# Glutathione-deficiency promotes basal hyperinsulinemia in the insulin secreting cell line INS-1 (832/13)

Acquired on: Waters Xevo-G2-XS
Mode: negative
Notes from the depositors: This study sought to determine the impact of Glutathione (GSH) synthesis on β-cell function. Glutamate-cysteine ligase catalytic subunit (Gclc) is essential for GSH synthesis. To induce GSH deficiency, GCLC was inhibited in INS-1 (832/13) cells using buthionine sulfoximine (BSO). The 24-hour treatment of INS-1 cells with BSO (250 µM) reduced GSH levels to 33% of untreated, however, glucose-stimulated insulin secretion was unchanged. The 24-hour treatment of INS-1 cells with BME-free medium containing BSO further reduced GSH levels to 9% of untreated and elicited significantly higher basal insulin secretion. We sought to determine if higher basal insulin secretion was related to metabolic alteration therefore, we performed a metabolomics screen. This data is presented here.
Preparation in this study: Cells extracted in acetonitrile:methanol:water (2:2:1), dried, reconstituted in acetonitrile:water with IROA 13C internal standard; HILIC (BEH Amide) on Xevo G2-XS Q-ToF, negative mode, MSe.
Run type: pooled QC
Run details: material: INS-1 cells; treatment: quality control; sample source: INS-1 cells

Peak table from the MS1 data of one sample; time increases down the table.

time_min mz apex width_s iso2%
3.43 292.178 8.2e3 3 -
3.43 371.103 4.4e4 18 37
3.43 337.132 3.5e4 3 -
3.43 469.140 1.9e4 56 36
3.43 172.956 1.9e4 15 -
3.43 253.071 1.2e4 2 -
3.43 400.101 1.1e4 20 -
3.43 250.980 1.1e4 3 -
3.43 311.910 9.6e3 5 -
3.43 256.962 9.5e3 3 -
3.43 196.993 8.6e3 2 -
3.44 407.278 6.3e4 3 4
3.44 399.103 6.5e3 32 -
3.45 314.905 1.8e4 5 -
3.45 219.042 2.6e4 3 -
3.45 243.134 9.6e3 5 -
3.45 300.066 9.1e3 4 -
3.46 249.054 4.4e4 3 -
3.46 223.039 2.8e4 3 -
3.46 208.933 3.7e4 4 -
3.46 219.045 2.3e4 4 -
3.46 336.898 1.5e4 4 23
3.46 182.011 7.5e3 3 -
3.47 210.930 1.6e4 4 -
3.47 345.253 7.8e3 4 -
3.47 232.925 4.3e4 5 -
3.47 164.837 2.0e4 9 -
3.47 166.834 8.9e3 40 -
3.47 194.905 6.6e3 3 -
3.48 162.839 2.3e4 20 -
3.48 162.041 2.1e4 7 -
3.48 348.053 1.4e4 5 37
3.48 286.910 1.3e4 4 51
3.48 236.054 6.5e3 3 -
3.48 258.056 1.1e4 10 -
3.48 468.367 7.5e3 3 -
3.49 295.105 1.3e4 3 41
3.49 155.910 1.3e4 6 -
3.50 157.906 1.0e4 7 -
3.50 222.076 2.5e4 3 -
3.50 300.041 8.8e3 1 -
3.51 227.066 9.3e3 8 -
3.51 293.180 1.2e4 3 -
3.51 221.058 1.2e4 2 -
3.51 292.179 7.3e3 3 -
3.52 164.071 7.6e4 3 -
3.52 330.168 2.2e4 4 -
3.52 134.893 2.1e4 14 -
3.52 329.164 1.7e4 4 -
3.52 325.192 8.6e3 2 -
3.52 328.159 6.5e3 4 -
3.52 407.279 3.9e4 4 4
3.53 250.148 8.6e4 4 -
3.53 208.061 1.8e4 4 -
3.53 136.891 7.1e3 15 -
3.54 207.161 4.3e4 3 -
3.54 597.182 3.2e4 5 46
3.54 214.071 2.0e4 49 -
3.54 206.158 1.9e4 3 -
3.54 252.442 1.3e4 2 -
3.54 249.145 1.2e4 4 -
3.54 555.349 9.6e3 5 9
3.54 197.128 8.2e3 3 -
3.54 191.038 3.8e4 19 -
3.54 248.970 1.6e4 9 -
3.56 248.973 1.6e4 6 -
3.56 337.132 1.4e4 3 -
3.57 223.039 2.9e4 3 -
3.57 147.030 2.6e4 19 -
3.58 187.040 8.4e4 2 -
3.58 186.044 2.0e4 2 -
3.58 89.023 9.7e3 3 -
3.59 132.010 1.8e4 3 -
3.60 270.972 7.8e3 3 -
3.62 258.052 6.2e3 11 -
3.67 189.033 1.7e4 3 -
3.67 155.045 1.4e4 3 -
3.67 568.267 9.3e3 4 -
3.67 207.113 9.3e3 4 -
3.68 267.063 3.4e4 6 -
3.68 199.804 6.4e3 22 -
3.68 619.287 6.5e3 3 -
3.70 524.298 2.1e4 4 6
3.70 269.108 7.7e3 3 -
3.71 197.806 1.3e4 22 -
3.72 195.810 1.1e4 22 -
3.72 522.284 7.5e3 4 -
3.73 309.100 8.3e3 3 -
3.74 263.402 1.7e4 2 -
3.74 549.202 2.9e4 2 9
3.74 142.049 2.9e4 3 -
3.74 321.065 1.7e4 3 34
3.74 431.226 1.0e4 4 -
3.74 348.083 9.3e3 3 -
3.75 531.155 2.4e4 2 10
3.75 174.076 1.5e4 3 -
3.76 189.039 1.5e4 3 -
3.76 201.069 3.1e4 3 5
3.76 513.107 1.2e4 2 -
3.76 167.082 1.1e4 3 -
3.76 303.018 9.9e3 3 36
3.76 436.103 8.6e3 3 10
3.76 330.037 6.6e3 3 13
3.77 158.027 8.3e3 3 -
3.77 267.067 2.7e4 4 6
3.77 248.970 1.6e4 10 -
3.78 248.973 1.6e4 3 -
3.79 130.086 1.9e4 6 -
3.79 316.096 7.4e3 5 -
3.80 262.091 4.0e4 3 -
3.81 235.039 1.8e4 3 -
3.81 619.288 8.1e4 3 12
3.83 599.320 5.2e4 3 6
3.85 597.302 2.7e4 3 -
3.85 227.103 1.5e4 3 -
3.85 237.138 5.5e4 3 -
3.85 236.133 2.5e4 3 -
3.85 258.056 8.4e3 2 -
3.85 267.063 6.9e3 3 -
3.87 215.080 1.5e4 4 -
3.87 526.291 6.7e3 3 -
3.88 167.012 1.1e4 3 -
3.88 526.285 7.5e3 6 -
3.90 255.821 1.7e4 9 -
3.90 219.845 1.5e4 4 -
3.90 248.973 1.5e4 6 -
3.90 221.841 1.0e4 9 -
3.90 619.288 5.8e4 2 -
3.90 571.289 2.1e4 3 -
3.90 160.841 1.6e4 31 -
3.90 257.819 1.6e4 9 -
3.91 201.024 7.9e3 8 -
3.91 599.320 3.8e4 2 6
3.93 597.303 2.2e4 3 -
3.94 255.232 1.0e4 49 -
3.94 526.395 6.7e3 1 -
3.95 445.169 6.4e3 5 -
3.95 94.979 6.9e3 19 -
3.96 236.079 1.2e4 3 -
3.97 325.183 9.5e3 15 11
3.97 283.032 7.9e3 3 -
3.97 391.209 6.2e3 4 -
3.97 192.052 6.2e3 4 -
3.98 431.227 8.0e3 5 -
3.98 164.308 8.7e4 2 -
3.98 173.101 3.9e4 4 -
3.98 351.131 2.8e4 3 5
3.98 103.054 2.0e4 3 -
3.98 172.097 1.6e4 4 -
3.98 121.028 1.3e4 3 -
3.98 246.074 1.2e4 5 -
3.98 217.028 9.5e3 6 -
3.98 283.029 9.3e3 10 -
3.99 571.286 3.4e4 2 7
3.99 256.060 3.1e4 5 49
4.00 371.103 2.2e4 9 38
4.00 261.041 1.2e4 6 -
4.00 656.399 9.2e3 3 10
4.00 569.272 9.2e3 3 -
4.01 464.302 4.8e4 5 5
4.01 390.141 1.3e4 4 -
4.01 400.101 6.2e3 15 -
4.01 203.339 2.8e4 3 -
4.01 159.092 1.4e4 3 -
4.02 116.049 5.5e4 3 -
4.02 142.065 2.8e4 3 -
4.02 267.063 7.8e3 6 -
4.02 429.154 1.3e4 4 -
4.02 298.140 8.4e3 4 -
4.03 342.166 2.6e4 5 -
4.04 367.105 5.3e4 7 4
4.04 366.107 1.1e4 8 -
4.04 540.177 6.7e3 9 -
4.04 398.107 1.7e4 14 -
4.04 469.142 9.8e3 10 -
4.05 248.973 1.5e4 4 -
4.07 442.140 8.8e3 10 41
4.07 317.148 1.5e4 4 -
4.07 258.922 1.2e4 4 -
4.07 356.158 6.8e3 4 -
4.07 313.097 6.8e3 4 -
4.07 256.057 6.2e3 5 -
4.08 349.126 2.3e4 4 -
4.08 217.031 1.5e4 5 -
4.08 172.957 7.2e3 8 -
4.08 305.146 6.8e3 4 -
4.08 130.350 7.8e4 4 -
4.08 136.107 5.2e4 4 -
4.08 215.033 4.9e4 11 -
4.08 130.843 3.4e4 4 -
4.08 476.262 1.6e4 4 5
4.08 282.082 1.6e4 4 -
4.08 135.103 1.4e4 4 -
4.08 179.054 1.0e4 11 -
4.08 162.838 1.0e4 8 -
4.08 414.246 6.8e3 4 19
4.08 284.163 6.7e3 4 -
4.08 132.867 6.3e3 9 -
4.09 283.163 5.6e4 4 -
4.09 160.841 1.0e4 8 -
4.09 343.172 6.6e3 7 -
4.09 217.028 1.3e4 5 -
4.10 251.071 7.0e4 4 -
4.10 252.072 6.1e3 3 -
4.11 328.212 9.7e3 2 -
4.11 210.153 7.4e3 3 -
4.12 311.179 8.7e3 5 -
4.13 248.973 1.4e4 4 -
4.13 357.063 7.2e3 3 -
4.16 431.227 1.2e4 3 -
4.19 413.202 1.9e4 4 -
4.20 128.034 2.1e4 3 -
4.20 369.177 6.2e3 4 -
4.20 195.134 1.3e4 3 -
4.20 260.076 6.9e3 12 -
4.21 165.032 7.7e4 3 4
4.21 295.106 8.2e3 4 -
4.22 153.065 4.6e4 1 -
4.22 226.150 1.8e4 4 -
4.24 333.122 4.6e4 2 8
4.24 198.074 1.6e4 2 -
4.24 231.038 6.5e3 2 -
4.24 204.020 1.2e4 4 -
4.25 130.350 6.7e4 4 -
4.25 130.843 2.6e4 3 -
4.25 136.107 2.4e4 5 -
4.25 135.103 7.0e3 3 -
4.25 299.456 7.5e4 3 -
4.25 305.157 3.5e4 3 -
4.26 806.289 8.0e4 1 31
4.26 468.189 6.2e4 2 14
4.26 721.201 4.3e4 2 31
4.26 975.342 2.3e4 1 42
4.26 904.268 2.3e4 2 43
4.26 890.253 1.6e4 2 -
4.26 1073.322 1.2e4 2 53
4.26 621.263 1.1e4 3 22
4.26 304.154 7.4e3 3 -
4.26 643.255 6.7e3 2 -
4.26 735.217 7.1e4 2 30
4.26 819.177 1.6e4 2 -
4.26 636.111 1.3e4 2 28
4.26 383.098 1.2e4 3 16
4.26 988.230 7.9e3 2 48
4.26 550.189 6.2e3 3 -
4.27 481.075 7.2e4 3 16
4.27 664.143 5.7e4 3 28
4.27 650.128 4.3e4 2 29
4.27 467.059 1.8e4 3 22
4.27 833.194 1.8e4 2 40
4.27 748.104 1.6e4 2 33
4.27 565.035 1.4e4 3 31
4.27 917.154 9.0e3 2 52
4.27 931.170 6.5e3 2 51
4.27 734.089 6.4e3 2 -
4.27 495.089 1.0e5 3 20
4.27 579.052 4.2e4 3 28
4.27 397.115 2.3e4 3 16
4.27 762.120 1.4e4 2 42
4.27 846.081 7.7e3 2 -
4.28 593.069 5.8e4 3 28
4.28 691.045 1.6e4 3 39
4.28 677.031 1.5e4 3 39
4.28 237.056 9.2e3 4 -
4.28 228.339 8.8e3 3 -
4.28 663.014 7.4e3 3 -
4.29 312.024 1.8e4 4 16
4.29 395.986 1.6e4 3 -
4.29 775.008 8.8e3 3 50
4.29 591.940 8.6e3 4 -
4.29 757.885 7.1e3 4 59
4.29 743.869 6.9e3 4 -
4.29 925.810 6.4e3 3 -
4.29 410.002 7.7e4 4 18
4.29 507.979 6.5e4 4 24
4.29 605.956 2.5e4 4 -
4.29 493.963 1.7e4 3 -
4.29 689.917 9.0e3 4 -
4.29 789.024 8.4e3 3 47
4.29 281.106 7.1e3 4 -
4.29 841.849 6.8e3 4 -
4.30 326.041 4.8e4 4 14
4.30 939.826 9.3e3 4 -
4.30 703.933 2.0e4 5 44
4.30 387.153 1.0e4 3 -
4.30 801.912 7.8e3 5 55
4.30 953.842 7.7e3 5 72
4.30 855.864 6.4e3 4 -
4.30 1037.803 6.1e3 4 -
4.31 607.955 9.0e3 4 -
4.32 619.971 3.7e4 5 34
4.32 717.950 2.7e4 5 43
4.33 815.928 1.0e4 5 -
4.33 574.817 7.2e3 8 -
4.33 316.080 3.3e4 4 8
4.33 756.758 1.2e4 8 67
4.33 658.779 8.5e3 9 -
4.33 302.063 7.4e3 4 -
4.33 840.722 7.3e3 8 -
4.34 770.773 3.6e4 7 -
4.34 672.794 2.7e4 7 50
4.34 854.736 2.4e4 7 68
4.34 772.770 1.9e4 7 28
4.34 952.715 1.4e4 7 82
4.34 512.034 6.5e3 4 -
4.34 414.056 6.5e3 4 -
4.34 310.897 6.6e3 8 -
4.34 408.874 6.5e3 6 -
4.35 324.914 7.7e4 6 20
4.35 128.958 1.3e4 8 -
4.35 226.936 1.3e4 8 -
4.35 328.900 9.7e3 7 -
4.35 1052.691 8.2e3 6 48
4.35 426.879 7.9e3 7 -
4.35 422.890 6.2e4 6 26
4.35 437.118 1.3e4 3 -
4.35 1148.671 7.3e3 5 87
4.35 339.264 6.5e3 3 -
4.35 687.815 6.2e3 6 -
4.36 828.817 8.4e4 4 58
4.36 618.844 6.1e4 5 41
4.36 520.866 3.7e4 5 34
4.36 716.823 3.6e4 5 -
4.36 814.799 2.3e4 4 64
4.36 718.820 1.8e4 5 49
4.36 1162.687 1.7e4 5 83
4.36 144.973 1.6e4 6 -
4.36 912.778 1.5e4 4 72
4.36 1010.759 1.2e4 4 74
4.36 336.971 1.1e4 6 -
4.36 622.834 1.0e4 5 -
4.36 434.947 8.5e3 8 -
4.36 1112.714 8.0e3 4 -
4.36 927.800 7.8e3 7 -
4.36 702.808 7.0e3 6 -
4.36 1110.735 6.5e3 4 -
4.36 980.743 6.8e4 4 79
4.36 868.752 6.5e4 6 64
4.36 966.731 4.2e4 5 76
4.36 1064.710 2.7e4 5 78
4.36 970.727 1.1e4 6 -
4.36 1010.752 1.0e4 3 84
4.36 1050.694 1.0e4 7 -
4.36 604.861 9.3e3 4 -
4.36 818.787 9.2e3 5 -
4.36 788.785 8.9e3 6 -
4.36 143.977 6.8e3 6 -
4.36 1060.739 6.6e3 4 89
4.36 1158.715 6.3e3 5 101
4.37 882.768 1.0e5 5 70
4.37 784.788 5.8e4 5 59
4.37 940.810 5.1e4 3 70
4.37 454.917 4.0e4 4 5
4.37 1078.725 3.7e4 4 89
4.37 1038.789 2.9e4 3 77
4.37 748.850 2.9e4 3 11
4.37 1024.770 2.7e4 3 78
4.37 59.014 2.6e4 5 -
4.37 886.763 1.9e4 5 22
4.37 1178.697 1.8e4 4 49
4.37 984.743 1.7e4 5 24
4.37 734.834 1.5e4 4 -
4.37 1082.716 1.3e4 4 26
4.37 872.748 1.1e4 6 -
4.37 335.928 1.1e4 4 -
4.37 944.805 1.0e4 3 20
4.37 538.879 9.2e3 4 -
4.37 1074.755 8.7e3 4 85
4.37 1172.731 7.8e3 4 102
4.37 976.775 7.4e3 4 -
4.37 1016.738 7.1e3 2 -
4.37 1028.769 6.9e3 4 -
4.37 820.785 6.3e3 5 -
4.37 451.135 8.9e4 4 -
4.37 353.288 7.4e4 4 7
4.37 686.812 5.2e4 6 -
4.37 157.217 4.9e4 5 -
4.37 650.872 4.5e4 3 9
4.37 926.793 3.9e4 3 -
4.37 451.309 3.5e4 3 -
4.37 928.792 3.0e4 3 27
4.37 356.942 2.9e4 4 -
4.37 647.132 2.8e4 3 -
4.37 688.809 2.6e4 6 -
4.37 549.133 2.5e4 3 -
4.37 552.895 2.5e4 4 -
4.37 1176.702 2.1e4 4 -
4.37 846.829 1.8e4 3 18
4.37 636.857 1.8e4 4 -
4.37 1122.749 1.6e4 3 89
4.37 1136.764 1.6e4 3 83
4.37 588.832 1.5e4 7 -
4.37 832.812 1.2e4 4 -
4.37 440.903 1.1e4 5 -
4.37 916.762 1.0e4 4 -
4.37 1014.739 1.0e4 4 -
4.37 439.907 9.5e3 5 -
4.37 255.254 9.2e3 3 -
4.37 1108.733 9.1e3 3 71
4.37 342.927 8.9e3 5 -
